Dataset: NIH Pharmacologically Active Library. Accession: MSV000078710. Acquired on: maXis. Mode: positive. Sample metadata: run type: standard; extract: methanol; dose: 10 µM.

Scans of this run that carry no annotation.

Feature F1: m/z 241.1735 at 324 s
mz	relative abundance
96.1140	38
114.9475	39
116.9105	23
116.9321	36
116.9729	38
117.0418	33
119.9691	59
131.0694	42
135.0805	48
140.0010	23
147.1120	47
156.0849	42
157.0942	28
159.0762	42
167.9401	40
171.1041	100
172.1107	43
184.0645	28
184.1117	61
193.1583	36
197.1092	39
199.1292	38
209.1056	38
210.1097	36
218.0775	5
220.1103	18
226.1217	39

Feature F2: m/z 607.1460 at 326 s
mz	relative abundance
121.0272	47
131.0831	12
135.0810	20
139.0365	32
147.1191	43
149.0342	100
191.1418	36
319.9963	19
320.9985	28
321.9973	31
322.9975	15
324.9951	16
338.0086	22
339.0094	36
340.0091	12
341.0072	43
378.0678	14
414.0494	15
415.0344	19
417.0350	25
471.0988	22
473.1005	19
495.0322	15
548.0878	14
549.0905	19
550.0843	21
551.0862	28
552.0850	13

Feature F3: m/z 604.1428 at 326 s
mz	relative abundance
121.0283	62
139.0391	35
147.1184	45
149.0340	80
211.0853	84
318.9962	33
319.9961	51
320.9941	100
322.0006	48
323.0014	68
336.9982	26
338.0103	60
339.0068	47
339.9999	39
341.0069	55
377.0601	30
379.0607	28
398.9831	29
415.0346	45
416.0360	26
417.0371	28
471.0970	29
491.0315	26
548.0893	38
549.0867	43
550.0576	36
550.0912	39
551.0834	30

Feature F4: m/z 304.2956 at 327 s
mz	relative abundance
53.0535	4
57.0162	15
70.9707	14
91.0537	39
92.0198	13
118.9749	21
138.9809	12
147.0951	16
158.8931	10
178.9989	16
190.9050	13
195.9067	11
211.1063	12
212.2369	100
217.9541	12
222.9930	10
231.0722	12
247.0575	12
247.9030	15
251.9179	20
286.2246	8
296.7655	15
296.9850	7

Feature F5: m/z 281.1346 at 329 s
mz	relative abundance
74.0399	21
105.0703	24
133.0634	100
134.0715	24
137.0564	28
146.0108	5
157.9561	23
180.9776	20
198.1250	13
200.1107	18
202.0553	16
211.0167	19
214.0111	23
217.0383	24
219.1459	21

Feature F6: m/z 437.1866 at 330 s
mz	relative abundance
107.0844	26
133.0652	24
134.0785	23
141.0275	25
151.0711	26
151.0907	21
152.8795	24
195.0664	26
202.1177	21
208.0378	18
225.0547	24
236.8353	18
239.1813	27
259.1179	28
263.0598	28
285.1045	20
294.8691	19
303.1266	22
304.1279	23
307.1553	21
313.2021	23
327.1769	18
334.8940	22
336.2321	18
359.2071	19
379.8200	22
418.1388	18
437.1927	100

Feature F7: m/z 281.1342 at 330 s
mz	relative abundance
98.9703	12
101.0044	14
103.0551	12
105.0704	24
106.0775	18
110.0062	16
119.0857	18
123.0783	15
133.0643	100
133.0847	32
134.0647	24
170.0932	9
173.0915	19
174.7899	2
198.1279	10
205.1255	16
233.1526	13
244.0510	15
263.1577	8
265.1277	21

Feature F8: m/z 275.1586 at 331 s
mz	relative abundance
102.0352	48
106.0611	51
115.0543	39
121.0442	66
132.0103	49
134.0970	37
134.9696	35
141.0724	54
146.0566	16
174.0759	38
175.0427	35
184.1177	63
185.1221	48
191.1609	60
192.1805	37
196.0490	35
198.1195	48
198.9328	100
204.1832	65
205.1711	46
207.8914	21
213.9239	39
215.1279	29
227.1198	41
235.9478	41
258.1096	23
259.8265	6

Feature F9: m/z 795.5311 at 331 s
mz	relative abundance
207.0342	18
228.0987	39
292.1310	21
296.1214	18
297.9876	24
323.1571	19
335.1672	22
346.8403	27
354.9120	19
400.8367	19
410.1794	19
441.3504	17
516.1342	20
519.1547	25
535.0753	21
543.9099	27
545.7543	27
548.2728	24
557.0415	20
565.1318	19
611.0504	20
615.6248	23
721.8128	17
730.8138	23
745.1207	29
755.1622	19
758.9245	20
795.5272	100

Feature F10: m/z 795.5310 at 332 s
mz	relative abundance
220.0691	12
243.0630	16
272.0954	14
300.0835	18
303.1497	13
393.2968	12
433.1924	14
434.0172	13
449.1155	16
454.9129	12
456.1449	12
459.1212	17
511.1403	17
520.2207	13
526.0706	14
537.0519	12
544.2032	20
545.1265	15
545.2287	13
547.2988	12
595.3438	16
639.2858	12
647.1151	13
653.8514	13
662.1737	15
737.3602	13
753.4452	17
795.5425	100

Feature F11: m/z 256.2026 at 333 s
mz	relative abundance
70.9170	9
117.0440	12
129.0220	13
129.0659	8
130.0596	11
144.9569	9
149.0594	12
156.0825	12
156.1103	18
157.0842	19
166.8688	10
167.0668	8
169.0925	13
170.0936	23
171.1055	100
171.8785	9
172.1114	9
173.9855	9
179.8970	9
184.1109	19
185.1128	31
186.1253	12
198.1306	8
206.0900	12
212.1516	10
228.0534	12
232.9275	10
256.2040	77

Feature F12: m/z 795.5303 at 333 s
mz	relative abundance
313.0540	66
323.1640	90
324.1774	70
358.8259	68
363.9415	66
381.6879	90
423.9010	78
435.8685	64
454.9426	74
455.1803	86
462.1284	70
481.7102	100
485.7201	60
492.9099	86
523.0755	76
531.1777	94
539.4069	66
549.7648	100
586.8559	88
628.6312	78
665.0552	60
667.9945	72
668.3032	72
672.9783	62
723.9421	64
731.5129	60
793.3289	92
793.4467	64
